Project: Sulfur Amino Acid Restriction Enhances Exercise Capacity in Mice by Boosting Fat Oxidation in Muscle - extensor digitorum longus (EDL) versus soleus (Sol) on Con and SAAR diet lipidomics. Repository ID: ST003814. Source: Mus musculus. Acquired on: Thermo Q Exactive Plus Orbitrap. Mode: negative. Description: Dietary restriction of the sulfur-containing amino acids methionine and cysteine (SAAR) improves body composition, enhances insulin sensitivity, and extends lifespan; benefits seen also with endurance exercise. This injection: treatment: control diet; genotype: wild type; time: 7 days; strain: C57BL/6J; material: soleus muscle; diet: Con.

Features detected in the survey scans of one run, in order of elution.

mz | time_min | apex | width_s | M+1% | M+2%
696.633 | 17.69 | 1.8e5 | 64 | - | -
906.704 | 17.69 | 1.7e5 | 22 | - | -
645.561 | 17.69 | 1.2e5 | 8 | - | -
784.704 | 17.69 | 1.2e5 | 22 | 60 | -
754.694 | 17.72 | 5.9e5 | 10 | 40 | -
895.724 | 17.72 | 5.1e5 | 13 | 59 | 16
879.729 | 17.72 | 3.2e5 | 10 | 50 | -
760.296 | 17.72 | 2.4e5 | 8 | 52 | -
730.648 | 17.72 | 1.1e5 | 26 | - | -
871.680 | 17.72 | 1.1e5 | 13 | 70 | -
771.662 | 17.74 | 8.3e5 | 106 | 54 | -
933.733 | 17.74 | 2.5e5 | 43 | - | -
725.493 | 17.74 | 2.2e5 | 20 | - | -
993.740 | 17.74 | 1.9e5 | 39 | 77 | -
712.674 | 17.74 | 1.3e5 | 8 | - | -
591.609 | 17.76 | 4.9e5 | 39 | 47 | -
929.745 | 17.76 | 4.3e5 | 21 | 70 | -
680.659 | 17.76 | 3.0e5 | 10 | - | -
752.677 | 17.76 | 1.4e5 | 11 | - | -
564.581 | 17.76 | 1.2e5 | 43 | - | -
974.729 | 17.78 | 8.8e5 | 13 | 72 | -
699.604 | 17.78 | 8.5e5 | 78 | - | -
801.807 | 17.78 | 5.4e5 | 11 | 69 | 24
758.615 | 17.78 | 2.5e5 | 106 | - | -
864.804 | 17.78 | 1.8e5 | 10 | 65 | -
617.625 | 17.78 | 1.6e5 | 10 | - | -
726.562 | 17.81 | 4.3e5 | 10 | 53 | -
707.668 | 17.81 | 3.8e5 | 80 | - | -
881.701 | 17.81 | 2.0e5 | 15 | 65 | -
698.625 | 17.81 | 1.8e5 | 11 | - | -
662.644 | 17.81 | 1.6e5 | 11 | - | -
798.395 | 17.83 | 4.5e5 | 11 | 33 | 35
460.330 | 17.83 | 1.7e5 | 161 | - | -
725.642 | 17.83 | 1.4e5 | 11 | - | -
639.630 | 17.85 | 2.2e5 | 22 | - | -
787.791 | 17.85 | 1.2e5 | 28 | - | -
489.250 | 17.85 | 1.0e5 | 56 | - | -
897.696 | 17.88 | 7.1e5 | 14 | 68 | 48
905.745 | 17.88 | 5.7e5 | 22 | 61 | -
955.761 | 17.88 | 4.7e5 | 14 | 68 | -
